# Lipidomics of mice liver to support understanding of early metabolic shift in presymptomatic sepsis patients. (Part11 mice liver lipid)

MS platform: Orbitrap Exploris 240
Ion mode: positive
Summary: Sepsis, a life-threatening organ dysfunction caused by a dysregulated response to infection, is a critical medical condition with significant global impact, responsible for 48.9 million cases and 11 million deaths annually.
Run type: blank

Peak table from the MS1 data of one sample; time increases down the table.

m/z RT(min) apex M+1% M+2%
273.142 0.56 1.6e5 - -
520.333 0.56 1.6e5 - -
564.359 0.56 1.2e5 - -
278.893 0.56 1.2e5 - -
608.386 0.56 1.1e5 - -
412.209 0.56 7.7e4 - -
652.412 0.56 6.7e4 - -
301.142 0.56 4.8e4 - -
653.408 0.56 4.7e4 - -
255.158 0.56 4.7e4 - -
432.281 0.57 2.1e5 22 -
476.307 0.57 2.1e5 - -
492.884 0.57 2.0e5 - -
245.100 0.57 2.0e5 - -
220.935 0.57 1.9e5 - -
356.910 0.57 1.7e5 - -
344.228 0.57 1.7e5 - -
560.872 0.57 1.6e5 - -
486.867 0.57 1.6e5 - -
327.201 0.57 1.4e5 - -
554.855 0.57 1.1e5 - -
261.131 0.57 9.8e4 - -
622.842 0.57 9.3e4 - -
758.818 0.57 8.0e4 - -
216.923 0.57 7.7e4 - -
267.132 0.57 7.7e4 - -
414.868 0.57 7.4e4 - -
257.101 0.57 7.4e4 - -
235.119 0.57 7.3e4 - -
618.831 0.57 5.4e4 - -
300.202 0.58 8.1e4 - -
210.110 0.58 5.3e4 - -
297.217 0.58 5.1e4 - -
418.880 0.59 1.8e5 - -
311.233 0.59 1.1e5 - -
294.878 0.59 8.1e4 - -
225.110 0.59 7.7e4 - -
304.896 0.59 7.5e4 - -
362.866 0.59 6.4e4 - -
262.238 0.62 2.1e5 - -
367.238 0.62 9.6e4 - -
616.825 0.62 4.7e4 - -
278.233 0.63 1.3e5 - -
324.238 0.63 1.0e5 - -
289.201 0.63 7.8e4 - -
231.159 0.63 5.8e4 - -
752.562 0.63 5.4e4 - -
260.203 0.64 1.0e5 - -
331.209 0.64 7.5e4 - -
226.180 0.65 2.0e5 12 -
382.280 0.65 1.3e5 - -
264.232 0.65 5.6e4 - -
367.269 0.66 1.7e5 - -
304.264 0.66 1.2e5 - -
384.296 0.66 1.2e5 - -
207.159 0.66 7.7e4 - -
442.337 0.67 1.6e5 22 -
440.322 0.67 1.4e5 - -
265.201 0.67 5.0e4 - -
228.196 0.68 1.8e5 - -
290.269 0.68 1.2e5 - -
323.243 0.68 6.8e4 - -
381.311 0.68 5.9e4 - -
309.206 0.68 4.7e4 - -
306.264 0.69 1.2e5 - -
500.379 0.69 9.7e4 - -
250.178 0.69 8.6e4 - -
498.364 0.69 7.7e4 - -
267.195 0.72 1.8e5 18 -
260.222 0.72 1.3e5 - -
398.311 0.72 8.0e4 - -
330.264 0.72 4.9e4 - -
260.258 0.73 5.4e4 - -
226.217 0.74 2.0e5 - -
432.238 0.74 1.3e5 - -
456.353 0.74 5.4e4 - -
293.232 0.76 5.3e4 - -
474.833 0.77 6.4e4 - -
474.285 0.78 1.2e5 - -
343.295 0.78 9.0e4 - -
362.886 0.78 8.8e4 - -
249.185 0.78 8.4e4 - -
437.193 0.79 1.3e5 - -
387.193 0.79 1.2e5 - -
432.252 0.79 8.9e4 - -
355.070 0.80 9.5e4 - -
358.295 0.80 6.3e4 - -
295.227 0.81 1.7e5 28 -
453.167 0.81 1.0e5 32 -
300.916 0.81 8.0e4 - -
302.269 0.81 7.2e4 - -
313.237 0.81 5.7e4 - -
470.822 0.81 4.6e4 - -
412.863 0.83 1.4e5 - -
316.265 0.83 1.2e5 - -
375.322 0.83 5.9e4 - -
686.505 0.83 5.3e4 - -
244.263 0.84 1.6e5 20 -
449.149 0.84 5.5e4 - -
253.180 0.85 1.2e5 - -
344.875 0.87 9.9e4 - -
337.075 0.88 7.0e4 - -
254.248 0.89 2.0e5 20 -
306.872 0.89 6.8e4 - -
269.211 0.90 5.9e4 - -
478.322 0.91 6.4e4 - -
381.254 0.94 7.0e4 - -
313.143 0.95 5.3e4 - -
358.201 0.96 5.3e4 - -
510.168 0.96 5.2e4 43 -
301.249 0.99 1.7e5 - -
271.227 1.00 5.3e4 - -
301.140 1.01 7.3e4 - -
279.159 1.01 5.2e4 - -
274.975 1.01 4.9e4 - -
255.944 1.04 1.3e5 - -
298.082 1.07 1.8e5 - -
281.051 1.07 1.2e5 - -
299.078 1.07 1.1e5 - -
225.043 1.07 8.8e4 - -
300.061 1.07 8.5e4 - -
224.062 1.07 7.7e4 - -
355.070 1.07 6.9e4 - -
225.060 1.07 6.6e4 - -
542.821 1.07 5.8e4 - -
402.834 1.09 5.1e4 - -
316.321 1.10 6.6e4 - -
300.290 1.14 5.8e4 - -
482.324 1.15 6.7e4 - -
332.316 1.20 4.7e4 - -
521.118 1.21 5.7e4 52 -
284.331 1.27 9.7e4 23 -
297.242 1.28 6.7e4 - -
272.258 1.28 6.1e4 - -
232.928 1.30 2.0e5 - -
299.258 1.30 7.1e4 - -
329.280 1.32 9.5e4 - -
580.362 1.33 4.8e4 - -
496.340 1.34 4.7e4 - -
251.047 1.38 7.2e4 - -
551.381 1.40 1.2e5 31 -
299.078 1.40 1.1e5 - -
281.051 1.40 1.0e5 - -
613.352 1.40 8.6e4 - -
579.361 1.40 6.7e4 46 -
225.061 1.40 5.9e4 - -
372.347 1.40 5.3e4 - -
298.082 1.41 1.5e5 - -
355.070 1.41 1.2e5 29 -
522.204 1.41 1.1e5 45 26
604.364 1.41 8.6e4 39 -
225.043 1.41 7.9e4 - -
224.063 1.41 5.8e4 - -
636.424 1.44 1.7e5 36 -
242.284 1.44 9.3e4 - -
428.374 1.47 1.0e5 - -
319.284 1.55 7.0e4 - -
579.361 1.55 6.6e4 - -
738.426 1.56 1.9e5 36 -
675.262 1.56 1.7e5 38 -
668.347 1.56 1.4e5 - -
724.410 1.56 1.3e5 31 -
480.850 1.56 1.0e5 - -
819.460 1.56 8.3e4 - -
690.500 1.56 7.4e4 60 -
996.604 1.56 7.2e4 - -
573.358 1.56 6.7e4 - -
557.850 1.56 5.3e4 - -
227.449 1.56 5.2e4 - -
595.137 1.56 5.1e4 - -
328.176 1.56 5.1e4 - -
573.441 1.56 4.6e4 - -
615.455 1.56 4.5e4 - -
486.867 1.57 6.4e4 - -
298.878 1.58 4.9e4 - -
220.183 1.65 8.0e4 - -
205.159 1.65 4.7e4 - -
357.311 1.87 1.5e5 25 -
430.389 1.97 1.5e5 29 -
298.347 1.97 1.1e5 - -
400.379 1.98 4.8e4 - -
519.139 1.99 1.8e5 46 31
355.070 1.99 1.6e5 23 -
223.064 1.99 1.4e5 - -
596.223 1.99 1.2e5 59 39
575.106 1.99 9.6e4 52 45
559.132 1.99 7.8e4 49 30
299.062 2.01 5.5e4 - -
415.237 2.15 5.5e4 - -
431.384 2.22 4.9e4 - -
704.190 2.35 5.3e4 - -
710.395 2.36 6.1e4 44 -
654.332 2.37 1.3e5 36 -
682.363 2.37 4.6e4 - -
431.384 2.42 5.4e4 - -
469.081 2.59 5.0e4 - -
447.100 2.59 4.7e4 - -
504.369 2.82 5.4e4 - -
593.157 2.90 8.2e4 48 -
671.243 2.90 5.6e4 - -
224.063 2.90 4.6e4 - -
445.120 2.91 1.4e5 33 25
611.167 2.91 1.2e5 - -
612.167 2.91 8.1e4 - -
613.167 2.91 7.5e4 - -
355.070 2.91 5.3e4 - -
649.124 2.91 5.2e4 - -
538.144 2.97 4.7e4 - -
592.420 3.05 6.3e4 - -
682.363 3.09 4.6e4 - -
443.268 3.13 7.5e4 - -
381.298 3.13 4.7e4 - -
500.321 3.15 4.7e4 - -
595.372 3.15 4.5e4 - -
593.443 3.16 4.7e4 - -
549.417 3.21 6.1e4 - -
551.346 3.21 5.8e4 - -
554.427 3.21 5.6e4 - -
695.022 3.21 4.8e4 - -
909.555 3.21 4.7e4 - -
522.204 3.22 1.7e5 39 29
996.604 3.22 5.6e4 - -
617.385 3.22 5.0e4 - -
413.266 3.24 6.5e4 - -
391.284 3.25 7.5e4 29 -
897.667 3.25 7.3e4 - -
694.521 3.26 6.4e4 - -
527.403 3.26 4.6e4 - -
778.211 3.27 8.5e4 - -
643.151 3.30 7.1e4 - -
898.169 3.31 7.1e4 - -
686.505 3.31 5.5e4 - -
810.604 3.32 7.3e4 - -
662.833 3.33 8.4e4 - -
604.791 3.33 5.2e4 - -
584.437 3.33 5.1e4 - -
615.488 3.33 4.6e4 - -
781.584 3.35 6.5e4 - -
927.691 3.35 4.6e4 - -
566.176 3.36 9.3e4 49 -
1014.253 3.36 6.2e4 - -
223.064 3.37 1.8e5 - -
868.646 3.37 6.8e4 - -
839.625 3.37 6.8e4 - -
281.051 3.37 5.8e4 - -
543.100 3.37 5.6e4 - -
746.562 3.37 4.9e4 - -
559.074 3.38 1.0e5 36 37
665.499 3.38 7.0e4 - -
636.479 3.38 6.8e4 58 -
753.064 3.38 6.7e4 62 -
642.479 3.38 6.2e4 - -
984.730 3.38 5.6e4 - -
1007.723 3.38 5.1e4 55 -
898.670 3.38 4.9e4 - -
721.543 3.38 4.8e4 - -
643.820 3.39 5.6e4 - -
710.395 3.39 5.1e4 - -
730.532 3.39 4.8e4 - -
701.193 3.40 1.0e5 - -
624.138 3.40 7.3e4 - -
585.443 3.40 5.1e4 - -
927.190 3.41 6.5e4 - -
666.001 3.42 4.8e4 - -
478.178 3.42 4.7e4 - -
955.709 3.43 5.9e4 156 -
659.481 3.43 5.5e4 - -
723.542 3.46 7.5e4 49 -
623.804 3.46 5.9e4 - -
312.362 3.47 5.4e4 - -
674.288 3.48 8.0e4 35 -
752.562 3.48 6.6e4 - -
747.377 3.48 5.2e4 - -
724.043 3.49 6.4e4 - -
643.485 3.54 8.6e4 - -
811.106 3.54 6.3e4 72 -
604.456 3.54 5.4e4 - -
672.526 3.54 4.7e4 - -
615.455 3.56 6.7e4 - -
566.176 3.56 5.7e4 51 -
782.085 3.58 6.3e4 58 -
663.167 3.58 5.9e4 - -
518.369 3.58 5.5e4 - -
721.209 3.61 9.1e4 - -
926.688 3.62 6.9e4 - -
312.326 3.63 7.6e4 - -
1072.295 3.67 5.3e4 - -
762.180 3.67 5.1e4 - -
574.432 3.67 4.8e4 - -
840.127 3.69 5.7e4 - -
566.176 3.70 8.8e4 - -
869.147 3.70 6.9e4 65 -
1013.751 3.70 5.5e4 - -
241.204 3.70 4.7e4 - -
637.469 3.71 5.1e4 - -
739.887 3.72 1.2e5 107 -
702.537 3.72 6.7e4 - -
301.148 3.72 5.2e4 - -
534.284 3.72 4.7e4 - -
758.276 3.73 1.2e5 43 27
701.527 3.73 1.1e5 72 -
720.540 3.73 1.0e5 - -
723.142 3.73 9.1e4 47 43
744.262 3.73 8.0e4 - -
662.498 3.73 7.7e4 - -
745.262 3.73 7.4e4 59 -
1006.719 3.73 7.2e4 - -
731.535 3.73 5.3e4 - -
760.236 3.73 5.0e4 - -
1072.796 3.73 5.0e4 - -
725.523 3.73 4.7e4 - -
681.845 3.74 8.8e4 131 -
667.176 3.74 7.0e4 56 -
1130.837 3.74 4.9e4 - -
251.001 3.74 4.8e4 - -
430.389 3.74 4.7e4 - -
453.398 3.74 4.6e4 - -
447.283 3.74 4.5e4 - -
759.903 3.76 9.0e4 - -
1042.771 3.76 5.2e4 - -
985.232 3.77 7.2e4 - -
681.495 3.77 4.6e4 - -
682.515 3.78 6.2e4 - -
631.894 3.78 4.9e4 - -
1101.316 3.81 5.0e4 - -
720.874 3.84 1.2e5 - -
612.162 3.84 9.0e4 64 -
1043.274 3.84 6.3e4 - -
1130.336 3.87 5.2e4 - -
360.324 3.90 4.7e4 - -
1071.793 3.90 4.7e4 - -
759.232 3.94 1.1e5 112 -
492.405 3.99 5.5e4 - -
464.374 4.03 7.3e4 - -
419.316 4.05 7.6e4 - -
852.231 4.08 4.7e4 - -
1188.378 4.11 4.7e4 - -
566.176 4.12 1.4e5 59 43
549.150 4.12 9.5e4 - -
550.150 4.12 6.0e4 - -
441.298 4.17 4.7e4 - -
817.276 4.18 9.1e4 - -
778.584 4.20 1.0e5 - -
1217.399 4.26 4.6e4 - -
797.929 4.28 9.8e4 - -
778.916 4.29 1.2e5 - -
992.741 4.29 6.6e4 - -
817.610 4.31 1.1e5 - -
297.082 4.34 1.4e5 24 -
798.263 4.35 1.4e5 - -
299.062 4.35 9.5e4 - -
355.070 4.36 4.9e4 - -
789.576 4.37 4.6e4 - -
617.466 4.38 6.5e4 - -
617.717 4.38 5.4e4 - -
632.227 4.38 4.8e4 - -
817.945 4.39 1.0e5 - -
779.251 4.40 9.6e4 - -
798.598 4.40 8.5e4 - -
603.454 4.40 5.5e4 - -
798.932 4.40 4.9e4 - -
617.967 4.41 5.0e4 - -
566.176 4.42 1.2e5 - -
549.150 4.42 7.6e4 56 -
567.177 4.42 7.3e4 - -
553.197 4.43 4.7e4 - -
552.197 4.46 7.0e4 - -
836.625 4.48 1.0e5 - -
843.600 4.48 5.7e4 59 -
801.552 4.49 2.0e5 52 14
829.583 4.49 1.5e5 52 -
857.613 4.49 4.6e4 - -
855.970 4.56 9.3e4 - -
856.640 4.63 9.4e4 - -
661.497 4.66 6.9e4 - -
856.305 4.67 1.2e5 - -
836.958 4.72 1.3e5 - -
660.997 4.72 5.1e4 - -
792.572 4.73 5.2e4 - -
774.561 4.73 5.0e4 - -
837.292 4.76 1.1e5 - -
832.294 4.76 8.3e4 64 42
856.974 4.76 8.0e4 - -
646.738 4.76 6.0e4 62 -
604.455 4.76 5.1e4 80 -
818.280 4.77 7.4e4 49 42
640.195 4.80 9.9e4 - -
641.196 4.80 7.1e4 53 -
875.318 4.83 7.1e4 155 -
964.709 4.83 5.7e4 - -
837.627 4.83 5.1e4 - -
675.508 4.90 6.7e4 - -
610.403 4.93 6.8e4 57 -
836.203 4.94 4.9e4 - -
661.248 4.98 6.4e4 - -
686.180 4.99 5.3e4 - -
676.010 5.01 5.6e4 - -
447.346 5.03 5.4e4 - -
690.771 5.12 4.8e4 - -
894.665 5.15 7.8e4 122 -
